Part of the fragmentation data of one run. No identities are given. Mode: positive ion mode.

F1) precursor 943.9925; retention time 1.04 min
m/e | Intensity
--- | ---
290.2863 | 8
358.0900 | 7
362.8870 | 14
384.0835 | 17
500.9213 | 8
605.7230 | 8
629.8445 | 15
644.8770 | 10
656.7574 | 8
658.8929 | 11
665.4651 | 11
675.0017 | 14
677.8378 | 9
696.8546 | 12
700.9611 | 10
707.0997 | 20
709.8692 | 12
738.7619 | 8
741.9843 | 8
785.8883 | 9
803.0050 | 8
944.0010 | 100

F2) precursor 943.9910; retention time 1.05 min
m/e | Intensity
--- | ---
250.1588 | 18
344.1163 | 9
534.2526 | 8
564.4973 | 13
636.8820 | 13
644.7770 | 12
657.9051 | 10
664.0505 | 16
664.7794 | 6
669.0522 | 9
671.9712 | 6
676.3566 | 11
677.6760 | 19
704.3434 | 16
739.9685 | 10
750.4636 | 13
801.7894 | 7
810.1813 | 8
864.8223 | 9
881.8428 | 9
931.0620 | 6
944.0024 | 100

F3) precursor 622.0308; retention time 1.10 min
m/e | Intensity
--- | ---
235.0972 | 11
290.0157 | 9
296.9569 | 5
314.0975 | 9
344.8938 | 9
383.9487 | 10
389.8386 | 10
394.2249 | 6
415.9739 | 9
420.0116 | 8
440.8970 | 7
454.2225 | 6
455.9904 | 5
464.1109 | 8
475.9835 | 5
477.9951 | 13
514.2433 | 7
514.9461 | 11
534.9681 | 11
540.0160 | 18
541.1569 | 6
622.0279 | 100

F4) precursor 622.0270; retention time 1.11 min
m/e | Intensity
--- | ---
212.9090 | 6
320.8550 | 6
352.9347 | 5
383.1013 | 9
400.8759 | 5
401.2055 | 6
414.9080 | 5
434.4001 | 10
454.9702 | 6
457.9742 | 5
475.9946 | 9
477.9916 | 7
478.9771 | 6
487.0917 | 10
494.8700 | 7
495.9331 | 5
511.2375 | 5
519.3381 | 5
522.9183 | 6
540.0068 | 14
593.5527 | 7
622.0259 | 100

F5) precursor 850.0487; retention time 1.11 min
m/e | Intensity
--- | ---
175.9920 | 7
318.0056 | 10
319.1166 | 7
374.9953 | 7
485.0493 | 5
509.8930 | 8
579.9462 | 5
599.0003 | 6
605.9228 | 6
612.8441 | 7
631.9958 | 5
675.6857 | 5
675.9824 | 15
687.9648 | 9
693.8484 | 11
693.9770 | 6
696.4560 | 5
717.0403 | 7
808.0005 | 100
808.2016 | 10
809.0241 | 15
809.9984 | 8

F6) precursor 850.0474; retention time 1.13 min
m/e | Intensity
--- | ---
223.0681 | 10
260.9197 | 10
283.1056 | 27
303.1508 | 14
345.0786 | 7
369.0858 | 8
399.9108 | 9
426.1643 | 7
473.2080 | 7
512.0590 | 13
549.0285 | 5
591.0591 | 8
609.9371 | 7
621.2145 | 16
645.7793 | 13
646.6774 | 9
648.5244 | 6
677.9600 | 9
797.9384 | 7
808.0108 | 100
808.9986 | 60
810.0107 | 9

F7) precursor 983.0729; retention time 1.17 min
m/e | Intensity
--- | ---
250.1762 | 9
414.7372 | 6
432.0646 | 9
432.7098 | 9
490.7880 | 8
594.1110 | 12
594.9591 | 7
599.8632 | 5
603.9867 | 5
608.9618 | 9
634.0843 | 4
646.1165 | 7
716.9007 | 8
724.1394 | 7
732.3928 | 8
743.9342 | 10
754.8893 | 11
920.0988 | 6
922.0120 | 100
923.0244 | 21
928.5444 | 5
961.7628 | 10

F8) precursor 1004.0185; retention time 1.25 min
m/e | Intensity
--- | ---
251.1319 | 14
283.1071 | 9
301.1128 | 11
418.9218 | 9
525.9798 | 15
642.4291 | 13
644.7392 | 8
644.8526 | 8
675.0714 | 14
676.4973 | 10
744.4664 | 17
746.8923 | 12
763.0442 | 13
809.3270 | 10
817.9623 | 11
820.9910 | 12
826.8412 | 15
853.0814 | 9
860.6291 | 13
894.9531 | 17
943.9987 | 100
991.6459 | 8

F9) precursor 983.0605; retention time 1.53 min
m/e | Intensity
--- | ---
402.9449 | 6
451.8971 | 7
476.9997 | 8
538.4122 | 10
542.9828 | 5
600.1397 | 6
620.6744 | 5
629.9465 | 5
630.8744 | 9
637.1675 | 5
658.7301 | 7
675.8077 | 6
701.0274 | 6
708.4707 | 6
708.9099 | 6
715.8900 | 8
721.9117 | 5
783.7928 | 5
921.7633 | 6
922.0181 | 100
923.0117 | 24
924.0218 | 11

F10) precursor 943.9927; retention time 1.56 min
m/e | Intensity
--- | ---
283.1032 | 12
285.1095 | 7
319.0112 | 7
473.9858 | 11
486.8698 | 13
493.1540 | 7
498.5015 | 26
519.0165 | 10
520.8987 | 8
547.9874 | 9
557.8532 | 7
608.8735 | 8
646.0059 | 14
675.9988 | 13
719.5033 | 15
724.1014 | 11
737.0056 | 8
772.6312 | 7
790.1733 | 10
794.8842 | 7
933.9225 | 7
944.0040 | 100

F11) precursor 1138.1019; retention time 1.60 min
m/e | Intensity
--- | ---
217.0960 | 66
351.2833 | 8
625.8478 | 7
628.5709 | 14
644.0127 | 7
708.1329 | 9
728.9560 | 8
766.3251 | 7
773.8702 | 11
818.9639 | 10
820.9067 | 9
820.9467 | 11
824.0686 | 12
834.3915 | 7
882.0085 | 6
903.8020 | 7
922.0140 | 100
923.0173 | 19
943.9973 | 27
945.0034 | 14
946.9816 | 6
957.9679 | 9

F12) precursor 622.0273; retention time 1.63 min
m/e | Intensity
--- | ---
260.9407 | 6
275.9908 | 6
325.0270 | 6
331.9489 | 6
339.2318 | 7
361.8432 | 7
373.7847 | 7
393.9665 | 14
400.0268 | 7
425.0119 | 8
437.1640 | 7
447.1031 | 6
454.9281 | 6
458.8523 | 5
475.9973 | 10
477.9981 | 5
488.0348 | 15
509.0774 | 6
540.0056 | 8
540.0496 | 5
558.0115 | 9
622.0290 | 100

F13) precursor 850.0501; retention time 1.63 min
m/e | Intensity
--- | ---
237.1092 | 8
270.1733 | 6
283.1047 | 7
333.0051 | 6
339.2843 | 9
500.9166 | 7
501.1638 | 8
505.5046 | 7
517.7189 | 7
520.8252 | 7
577.2395 | 6
579.0247 | 8
600.1349 | 7
629.0049 | 8
662.4521 | 13
692.1372 | 6
736.0586 | 6
792.8452 | 6
808.0003 | 100
808.9974 | 30
809.0921 | 7
843.0969 | 6

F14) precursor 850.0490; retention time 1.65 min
m/e | Intensity
--- | ---
231.0464 | 7
262.0602 | 7
365.0912 | 7
381.9534 | 6
401.8904 | 8
464.3824 | 11
481.0492 | 6
507.1314 | 8
522.0876 | 9
620.7271 | 6
623.9647 | 7
642.4213 | 8
667.4986 | 10
684.0305 | 5
684.8666 | 10
768.0410 | 8
792.2679 | 10
804.8712 | 6
805.9949 | 5
808.0015 | 100
808.9865 | 9
850.0378 | 9

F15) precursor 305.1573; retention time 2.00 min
m/e | Intensity
--- | ---
185.1323 | 20
201.9944 | 14
219.0614 | 10
305.1577 | 100

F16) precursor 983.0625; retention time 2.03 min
m/e | Intensity
--- | ---
355.0614 | 11
504.8872 | 11
655.1143 | 12
669.8945 | 11
696.1311 | 12
701.1183 | 6
712.8722 | 9
713.0478 | 7
718.1966 | 9
729.7809 | 7
772.9279 | 9
783.9055 | 7
788.9353 | 9
810.9836 | 6
817.7885 | 9
890.0361 | 11
921.7472 | 18
921.8655 | 9
922.0153 | 100
923.0275 | 32
924.0462 | 8
955.9575 | 12

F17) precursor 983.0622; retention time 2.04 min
m/e | Intensity
--- | ---
356.0712 | 7
455.0388 | 9
470.2000 | 6
540.7667 | 6
576.6992 | 7
595.0320 | 7
612.8268 | 6
702.8547 | 8
750.9971 | 9
755.9453 | 10
815.9319 | 6
821.5649 | 6
836.1142 | 8
836.7523 | 6
857.2264 | 7
900.0137 | 7
909.1339 | 6
921.8936 | 7
922.0090 | 100
922.2345 | 8
923.0189 | 12
924.0014 | 10

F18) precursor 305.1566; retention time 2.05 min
m/e | Intensity
--- | ---
170.1121 | 7
180.0542 | 11
201.0905 | 12
230.0462 | 7
238.0776 | 7
270.9710 | 8
288.1141 | 6
303.1328 | 8
303.1779 | 5
305.1581 | 100

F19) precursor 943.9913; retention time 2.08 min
m/e | Intensity
--- | ---
603.9241 | 13
622.8842 | 9
635.1852 | 8
664.3398 | 10
681.9379 | 14
685.7594 | 6
710.6591 | 10
751.0291 | 7
751.6343 | 8
758.9500 | 8
764.6519 | 5
876.4086 | 8
893.8676 | 7
928.4990 | 5
943.9933 | 100

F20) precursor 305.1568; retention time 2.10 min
m/e | Intensity
--- | ---
227.0702 | 11
227.1747 | 11
231.1759 | 7
261.1217 | 9
264.9142 | 15
273.1026 | 7
303.1987 | 7
305.1573 | 100

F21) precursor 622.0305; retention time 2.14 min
m/e | Intensity
--- | ---
208.0859 | 14
218.9651 | 9
269.1294 | 7
290.9244 | 7
342.9588 | 7
354.9331 | 7
373.1031 | 8
381.0708 | 6
440.8138 | 8
457.7155 | 5
477.9899 | 8
478.0247 | 9
479.0114 | 10
499.8432 | 6
503.2115 | 6
540.0092 | 25
542.0143 | 8
548.9529 | 7
558.0096 | 6
585.2032 | 8
614.9219 | 6
622.0295 | 100

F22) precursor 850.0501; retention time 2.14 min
m/e | Intensity
--- | ---
422.1446 | 8
441.3042 | 5
459.9363 | 6
539.0396 | 5
539.9348 | 7
544.1622 | 8
580.4164 | 8
625.9346 | 6
636.8292 | 7
662.0238 | 5
667.1778 | 5
708.9616 | 5
765.9249 | 6
768.7805 | 5
808.0008 | 100
808.0742 | 16
809.0013 | 16
810.1319 | 9
812.1385 | 5
813.0145 | 5
815.6607 | 5
832.9868 | 5

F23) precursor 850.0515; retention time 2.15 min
m/e | Intensity
--- | ---
173.0476 | 11
217.0288 | 5
444.9360 | 7
481.8709 | 7
501.0210 | 5
513.1866 | 6
522.9136 | 5
553.8552 | 7
559.7935 | 4
561.3540 | 4
598.8436 | 7
634.3143 | 8
675.9769 | 4
723.3077 | 4
751.2575 | 6
757.8648 | 4
757.9625 | 4
807.9980 | 100
808.0620 | 17
808.1260 | 9
808.9806 | 4
809.0745 | 8

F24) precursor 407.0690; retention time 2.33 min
m/e | Intensity
--- | ---
195.9313 | 4
215.0292 | 100
216.1135 | 4
217.0249 | 15
231.1094 | 7
245.9726 | 10
258.1344 | 11
262.8855 | 8
271.1180 | 10
272.9940 | 13
278.9032 | 9
312.9466 | 5
323.0855 | 17
325.9943 | 7
326.7940 | 8

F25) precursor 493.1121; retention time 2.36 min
m/e | Intensity
--- | ---
215.0303 | 25
226.0239 | 11
241.0572 | 14
284.9837 | 9
287.0612 | 16
301.0732 | 100
302.0768 | 13
308.1577 | 17
310.9634 | 13
319.0737 | 15
342.9248 | 11
343.2017 | 10
350.1926 | 18
379.7547 | 11
383.1406 | 12
389.2203 | 12
394.0914 | 10
396.9518 | 10
411.4498 | 12
412.1071 | 10
447.1520 | 18
447.1653 | 19

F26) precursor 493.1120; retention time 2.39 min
m/e | Intensity
--- | ---
195.1125 | 13
209.9552 | 13
215.0262 | 40
236.9563 | 19
252.0621 | 17
271.1014 | 12
275.9507 | 14
278.9519 | 13
281.1205 | 12
289.1056 | 11
293.9823 | 11
295.1935 | 19
301.0724 | 100
302.0842 | 19
342.1148 | 11
356.2636 | 15
377.0067 | 13
379.9491 | 17
393.0340 | 12
431.1833 | 12
443.2288 | 12
470.8540 | 12

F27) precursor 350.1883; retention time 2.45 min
m/e | Intensity
--- | ---
217.0904 | 22
233.0433 | 40
260.8395 | 31
275.9352 | 18
313.0116 | 34
313.2061 | 37
331.2105 | 34
350.1849 | 100

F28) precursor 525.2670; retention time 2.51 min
m/e | Intensity
--- | ---
227.1000 | 17
238.1345 | 9
244.1307 | 100
253.0936 | 12
258.1133 | 15
297.0613 | 16
305.0109 | 9
305.0479 | 8
331.0622 | 12
346.1222 | 9
350.9573 | 8
366.0487 | 9
367.1056 | 10
393.0620 | 11
395.1532 | 10
396.1237 | 12
416.1568 | 12
419.0247 | 12
421.0557 | 12
423.0016 | 13
441.1165 | 9
495.8461 | 10

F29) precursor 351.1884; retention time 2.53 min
m/e | Intensity
--- | ---
165.9918 | 9
205.0951 | 10
208.1156 | 8
216.9762 | 7
232.0714 | 8
259.0446 | 8
277.1142 | 6
285.1813 | 6
305.9350 | 6
327.1673 | 9
335.1638 | 4
349.1853 | 100

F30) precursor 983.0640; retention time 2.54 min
m/e | Intensity
--- | ---
226.0865 | 8
404.9470 | 11
523.6599 | 9
541.2114 | 10
610.9195 | 9
612.6652 | 11
631.0084 | 9
632.8882 | 7
652.8356 | 7
689.0552 | 10
696.9991 | 8
701.6743 | 7
732.4413 | 12
755.0739 | 14
784.5611 | 15
787.0233 | 8
788.3460 | 12
813.8578 | 7
890.1467 | 7
922.0124 | 100
923.0021 | 8
926.9953 | 11

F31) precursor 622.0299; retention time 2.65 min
m/e | Intensity
--- | ---
225.0941 | 75
263.9823 | 60
270.9809 | 50
324.1285 | 54
333.9386 | 49
352.9850 | 80
375.0152 | 61
376.9576 | 55
393.0063 | 51
393.9750 | 60
402.1628 | 56
413.9706 | 100
468.5082 | 64
473.1434 | 64
510.4656 | 55
516.1224 | 75
529.3291 | 82
531.0657 | 70
558.0157 | 98
559.0187 | 64
602.0535 | 60
620.2933 | 47

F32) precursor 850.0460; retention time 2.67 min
m/e | Intensity
--- | ---
233.1257 | 14
312.1516 | 10
392.1172 | 13
412.9044 | 10
424.2085 | 9
485.3044 | 8
506.3101 | 12
519.1894 | 8
526.5372 | 12
529.3322 | 8
543.9925 | 10
555.0495 | 8
586.6542 | 10
588.9577 | 10
596.1557 | 16
598.0348 | 12
629.8785 | 11
718.9825 | 12
808.0068 | 100
809.0619 | 10
809.1601 | 14
819.3339 | 7

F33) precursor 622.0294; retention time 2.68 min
m/e | Intensity
--- | ---
254.9832 | 9
315.1656 | 10
322.1096 | 11
328.9829 | 13
333.0588 | 9
353.8541 | 12
385.2818 | 12
398.9907 | 10
415.1636 | 9
417.1153 | 11
420.8972 | 13
431.1882 | 9
447.0291 | 9
475.9933 | 15
477.9765 | 11
478.0040 | 12
481.1292 | 9
538.1827 | 14
540.0129 | 14
585.1997 | 13
619.2668 | 11
622.0379 | 100

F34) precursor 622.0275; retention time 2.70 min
m/e | Intensity
--- | ---
246.1200 | 6
288.0409 | 5
300.9974 | 5
301.0711 | 5
308.9448 | 6
358.1864 | 12
363.1962 | 7
399.1986 | 6
405.1511 | 7
407.9944 | 6
415.9626 | 5
433.1014 | 6
443.1743 | 7
475.9933 | 6
477.9974 | 5
507.1340 | 5
513.0905 | 5
524.0844 | 6
540.0319 | 5
558.0213 | 7
568.1721 | 6
622.0280 | 100

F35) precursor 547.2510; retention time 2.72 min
m/e | Intensity
--- | ---
186.0987 | 14
190.0585 | 21
241.0846 | 14
267.1033 | 15
301.9994 | 23
304.1302 | 17
319.0544 | 13
322.1290 | 17
326.9926 | 19
328.9842 | 17
389.0409 | 15
398.1421 | 17
419.1889 | 59
434.3015 | 13
444.1531 | 13
451.1604 | 13
481.2288 | 13
502.2277 | 52
504.2319 | 18
530.2460 | 32
533.1483 | 13
547.2463 | 100

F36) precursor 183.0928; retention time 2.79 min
m/e | Intensity
--- | ---
182.0835 | 17
183.0906 | 100

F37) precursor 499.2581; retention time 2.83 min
m/e | Intensity
--- | ---
204.0748 | 15
217.1202 | 35
233.0999 | 15
238.1314 | 15
250.9318 | 15
266.1159 | 14
272.0778 | 14
300.1403 | 25
314.1743 | 51
318.1516 | 21
322.0641 | 15
346.1497 | 55
356.6817 | 18
383.2005 | 15
413.2283 | 15
424.7182 | 14
446.2084 | 19
451.9861 | 15
474.2101 | 100
475.2148 | 20
475.2368 | 21
493.1303 | 13

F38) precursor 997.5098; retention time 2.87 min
m/e | Intensity
--- | ---
318.1566 | 18
452.8260 | 17
514.5809 | 21
524.3052 | 24
571.2494 | 15
575.1482 | 14
656.3692 | 23
677.8516 | 21
679.4391 | 16
684.3477 | 100
685.3388 | 43
693.2126 | 17
694.0865 | 19
719.6592 | 14
781.3947 | 15
781.5207 | 15
801.9680 | 17
835.4567 | 19
907.8242 | 18
922.0035 | 67
922.9974 | 25
997.5128 | 65

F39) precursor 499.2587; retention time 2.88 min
m/e | Intensity
--- | ---
217.1201 | 53
224.1177 | 6
251.1009 | 8
253.1276 | 9
266.1233 | 9
272.1392 | 13
276.1694 | 7
296.1694 | 7
314.1716 | 48
346.1501 | 32
348.8892 | 7
355.2130 | 8
363.1773 | 13
433.9849 | 9
446.2119 | 17
447.2131 | 11
453.1972 | 19
456.1933 | 7
474.2097 | 100
475.2203 | 15
476.2170 | 12
476.2705 | 10

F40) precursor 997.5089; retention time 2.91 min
m/e | Intensity
--- | ---
314.1712 | 5
346.1528 | 5
403.1069 | 3
446.2144 | 9
474.2085 | 17
475.2143 | 6
524.3083 | 4
533.7095 | 4
545.0158 | 3
554.3898 | 3
571.2552 | 3
650.3252 | 4
652.3718 | 4
656.3500 | 11
657.3577 | 3
684.3467 | 47
685.3477 | 27
686.3519 | 12
688.5980 | 3
921.9996 | 10
923.0163 | 3
997.5118 | 100

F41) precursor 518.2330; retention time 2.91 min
m/e | Intensity
--- | ---
189.0671 | 15
318.1607 | 20
345.2352 | 17
346.1444 | 16
348.1517 | 29
364.1623 | 17
364.6664 | 15
374.9553 | 16
383.1848 | 19
392.1748 | 26
419.1794 | 16
458.7010 | 16
467.7096 | 100
468.2070 | 27
482.1042 | 15
487.2287 | 46
487.7026 | 26
496.2210 | 54
496.7184 | 19
509.2290 | 19
509.7293 | 29
511.2285 | 17

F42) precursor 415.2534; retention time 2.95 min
m/e | Intensity
--- | ---
199.9707 | 12
206.1061 | 11
211.1473 | 13
216.1237 | 100
218.0826 | 16
253.0815 | 19
261.0570 | 15
263.1341 | 15
265.1828 | 11
269.0746 | 13
280.9948 | 16
291.0236 | 13
295.1159 | 14
298.2024 | 16
300.1191 | 11
312.0352 | 12
326.1008 | 13
343.0848 | 14
373.9904 | 12
390.0668 | 11
403.0466 | 12
413.1803 | 23

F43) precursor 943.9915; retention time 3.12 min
m/e | Intensity
--- | ---
218.1240 | 19
343.2289 | 11
448.0280 | 11
498.0025 | 11
525.8098 | 13
549.4473 | 18
555.5212 | 13
570.1697 | 11
572.6332 | 13
598.5135 | 18
605.8051 | 11
617.5129 | 11
665.5639 | 12
674.3237 | 11
686.0482 | 17
687.1573 | 13
708.7624 | 13
776.0254 | 10
780.2328 | 14
900.4061 | 17
928.4154 | 14
943.9845 | 100

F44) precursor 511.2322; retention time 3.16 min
m/e | Intensity
--- | ---
215.0618 | 7
217.1171 | 9
221.9719 | 8
233.0757 | 7
257.9919 | 10
264.0779 | 9
267.1089 | 100
268.1181 | 15
268.1500 | 8
269.0897 | 8
283.0864 | 8
288.9472 | 8
299.1434 | 12
318.1143 | 14
319.1801 | 8
326.9435 | 9
330.9135 | 10
354.1676 | 7
368.1399 | 9
369.1844 | 9
388.6687 | 7
446.2141 | 8

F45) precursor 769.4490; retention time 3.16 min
m/e | Intensity
--- | ---
247.1096 | 16
308.2021 | 55
377.8523 | 21
392.2386 | 17
399.1568 | 18
403.0479 | 19
418.8811 | 15
445.4610 | 15
450.9806 | 15
480.5730 | 15
491.1302 | 18
491.1664 | 17
543.5759 | 16
559.3016 | 19
583.9497 | 15
650.3860 | 22
656.3653 | 100
657.3693 | 64
657.6810 | 16
658.3627 | 30
721.2571 | 15
769.4554 | 26

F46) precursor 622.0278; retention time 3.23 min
m/e | Intensity
--- | ---
203.1196 | 8
209.1344 | 9
213.1243 | 10
216.1456 | 8
238.1579 | 9
294.8668 | 12
314.1055 | 11
357.0247 | 9
374.0343 | 8
376.8113 | 10
379.2768 | 9
405.1569 | 10
408.2617 | 8
449.1495 | 10
461.8658 | 10
474.0953 | 9
478.0007 | 9
502.3765 | 9
540.0057 | 8
556.2874 | 9
558.0147 | 10
622.0329 | 100

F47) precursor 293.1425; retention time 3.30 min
m/e | Intensity
--- | ---
193.1336 | 8
197.0559 | 11
205.1244 | 11
211.1427 | 9
219.0919 | 5
227.1193 | 12
233.0692 | 11
239.1087 | 14
241.1710 | 12
243.0846 | 12
246.9782 | 8
249.1149 | 12
250.1293 | 14
251.0952 | 6
270.1613 | 13
271.1302 | 73
274.1778 | 13
277.0931 | 28
279.1261 | 11
281.0496 | 11
288.9905 | 9
293.1418 | 100

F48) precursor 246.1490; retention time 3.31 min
m/e | Intensity
--- | ---
172.1136 | 10
203.1010 | 12
203.1584 | 5
216.0967 | 15
219.1378 | 21
228.1489 | 17
229.0793 | 8
229.1526 | 12
230.1459 | 15
237.1436 | 60
246.1498 | 100

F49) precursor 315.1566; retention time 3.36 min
m/e | Intensity
--- | ---
187.1096 | 9
205.1335 | 15
216.0325 | 11
218.0994 | 27
227.1082 | 19
230.0939 | 10
233.0700 | 25
251.0758 | 10
258.0834 | 9
259.0781 | 14
259.1171 | 10
268.0602 | 10
271.1379 | 17
275.1352 | 10
283.1652 | 13
288.9181 | 12
293.1464 | 36
296.1587 | 8
296.2220 | 9
308.1115 | 16
313.1588 | 6
315.1613 | 100

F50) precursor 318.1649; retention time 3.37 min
m/e | Intensity
--- | ---
185.0887 | 61
186.0643 | 55
211.9323 | 57
212.1013 | 50
218.0402 | 43
233.0667 | 91
237.0845 | 51
240.8541 | 51
252.0848 | 72
256.2624 | 73
260.0904 | 67
265.1205 | 40
277.0984 | 26
284.0827 | 56
284.1069 | 55
287.1516 | 44
294.1465 | 100
295.1147 | 74
295.1346 | 65
316.1175 | 55
316.1862 | 73
316.6554 | 74

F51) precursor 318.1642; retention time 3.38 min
m/e | Intensity
--- | ---
182.1122 | 55
199.1571 | 30
210.1885 | 40
226.1207 | 34
227.1181 | 43
229.0700 | 55
230.1384 | 36
231.0259 | 60
249.1017 | 35
258.1877 | 45
272.1382 | 76
273.0978 | 41
273.1576 | 36
274.0919 | 56
274.1801 | 28
289.1327 | 31
299.0869 | 79
300.1581 | 36
301.1233 | 43
304.1456 | 41
315.6651 | 100
316.2328 | 46

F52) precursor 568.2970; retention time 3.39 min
m/e | Intensity
--- | ---
195.1091 | 54
229.1678 | 66
232.9908 | 54
256.1042 | 49
269.9968 | 46
281.0451 | 69
282.1572 | 54
313.0490 | 62
324.9698 | 61
328.0279 | 56
329.1426 | 66
338.1377 | 100
339.1869 | 67
372.0616 | 52
392.9453 | 63
418.9584 | 69
431.0558 | 65
434.8909 | 49
435.9754 | 67
438.2017 | 51
441.0577 | 48
523.7422 | 54

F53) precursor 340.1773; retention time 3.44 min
m/e | Intensity
--- | ---
191.0837 | 17
223.0370 | 45
226.0892 | 26
243.0560 | 22
244.0973 | 27
255.1161 | 27
256.2715 | 32
259.1497 | 25
261.1268 | 21
276.9704 | 24
279.1112 | 17
288.1497 | 27
294.1444 | 52
294.2547 | 15
295.1003 | 26
307.1395 | 26
315.6617 | 67
337.1702 | 33
337.6707 | 100
338.1040 | 25
338.1719 | 27
340.1726 | 26

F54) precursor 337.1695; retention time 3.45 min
m/e | Intensity
--- | ---
105.9137 | 5
161.0727 | 11
189.0390 | 6
196.0918 | 11
218.1008 | 9
221.1315 | 7
233.0635 | 10
240.1058 | 21
256.2577 | 6
259.1278 | 6
277.0885 | 11
299.1256 | 7
300.8160 | 7
301.1620 | 6
315.1563 | 36
316.1583 | 18
319.1081 | 7
320.2722 | 8
321.1234 | 13
322.1248 | 9
330.8553 | 11
337.1678 | 100

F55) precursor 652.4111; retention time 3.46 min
m/e | Intensity
--- | ---
173.1317 | 53
177.1122 | 68
239.1478 | 54
255.9484 | 51
267.1788 | 93
269.0757 | 63
270.1168 | 57
313.1942 | 51
314.1384 | 50
340.1533 | 50
375.1657 | 55
378.3040 | 49
400.0974 | 58
403.4365 | 49
430.7457 | 55
470.2584 | 57
476.2330 | 53
486.4760 | 60
497.2653 | 50
559.2892 | 51
635.3820 | 100
636.3728 | 81

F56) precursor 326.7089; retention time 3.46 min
m/e | Intensity
--- | ---
186.0245 | 77
193.1357 | 46
201.0399 | 91
202.0403 | 51
205.1188 | 55
209.1117 | 52
217.0813 | 59
231.2101 | 27
242.1228 | 61
243.1384 | 74
244.1562 | 50
248.1427 | 52
266.0615 | 53
268.9966 | 100
272.1526 | 60
272.2791 | 42
275.0948 | 64
289.2147 | 66
291.0637 | 79
312.2522 | 22
323.0130 | 65
325.1596 | 46

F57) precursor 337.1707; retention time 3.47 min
m/e | Intensity
--- | ---
173.0736 | 10
183.1192 | 11
189.9458 | 7
196.0843 | 15
209.1522 | 12
216.9965 | 9
222.8923 | 7
227.0773 | 12
231.0970 | 8
233.0735 | 11
254.1297 | 12
256.2660 | 15
257.1458 | 8
263.0461 | 15
264.9694 | 16
293.1374 | 13
297.0211 | 7
315.1534 | 33
317.0533 | 12
318.0913 | 7
335.2133 | 10
337.1725 | 100

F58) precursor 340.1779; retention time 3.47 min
m/e | Intensity
--- | ---
175.0981 | 95
196.0831 | 100
206.9856 | 86
209.1907 | 57
231.0277 | 37
231.0637 | 44
241.1110 | 67
251.1221 | 57
252.1373 | 63
257.1171 | 68
280.8796 | 54
287.0466 | 78
294.1309 | 51
295.0750 | 64
299.1208 | 60
305.1786 | 45
321.1982 | 77
337.6755 | 63
338.1147 | 54
338.1685 | 78

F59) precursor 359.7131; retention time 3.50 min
m/e | Intensity
--- | ---
202.1096 | 46
207.0529 | 38
215.1430 | 40
216.1195 | 32
227.1387 | 38
240.1135 | 54
250.1511 | 48
251.0802 | 99
259.1115 | 33
277.0999 | 62
284.8390 | 36
285.1791 | 38
286.1842 | 34
292.0590 | 34
311.1167 | 42
315.1532 | 78
328.1664 | 34
328.6622 | 47
329.1356 | 49
337.1676 | 100
337.6718 | 84
347.1654 | 51

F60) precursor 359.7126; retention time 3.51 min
m/e | Intensity
--- | ---
177.0202 | 16
183.0693 | 17
196.0826 | 34
202.1108 | 24
205.0991 | 15
214.0570 | 13
216.1337 | 27
218.0985 | 30
219.1079 | 19
240.1545 | 15
276.0540 | 14
277.0961 | 41
293.1396 | 22
300.1849 | 36
315.1589 | 43
315.6636 | 16
337.1682 | 100
337.6660 | 58
338.6697 | 14
340.0138 | 22
347.1344 | 15
350.1900 | 16

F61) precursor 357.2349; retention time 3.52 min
m/e | Intensity
--- | ---
185.1336 | 21
196.0845 | 19
198.0634 | 16
202.1024 | 20
216.1267 | 60
217.1222 | 14
233.0683 | 24
240.1065 | 39
242.1469 | 16
245.0738 | 18
251.0807 | 24
256.1675 | 14
271.1301 | 18
284.1440 | 21
303.1102 | 22
313.1794 | 15
315.1496 | 19
324.2195 | 17
337.1192 | 16
337.1678 | 100
337.6783 | 33
339.0832 | 17

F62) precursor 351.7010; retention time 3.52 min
m/e | Intensity
--- | ---
202.1279 | 72
205.0974 | 100
216.9966 | 71
221.1503 | 26
244.1271 | 64
249.0979 | 71
271.0617 | 83
299.1327 | 65
317.0820 | 45
317.1380 | 75
318.1675 | 37
343.2099 | 82
349.0921 | 43
349.1805 | 34

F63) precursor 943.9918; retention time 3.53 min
m/e | Intensity
--- | ---
241.1496 | 18
279.1476 | 11
295.1221 | 17
307.9820 | 16
321.0323 | 15
353.0939 | 15
443.0517 | 13
452.0439 | 14
639.6303 | 20
691.2371 | 15
692.6130 | 13
737.7135 | 11
759.1792 | 13
759.7898 | 11
777.4918 | 13
779.1158 | 12
804.9741 | 11
830.1214 | 12
834.8509 | 12
910.0831 | 11
942.0060 | 11
943.9888 | 100

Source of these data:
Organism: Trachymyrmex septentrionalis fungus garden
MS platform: maXis
Material: fungus garden
Extract: dichloromethane/methanol
Method: C18 reversed phase, ESI, maXis Q-TOF
Project: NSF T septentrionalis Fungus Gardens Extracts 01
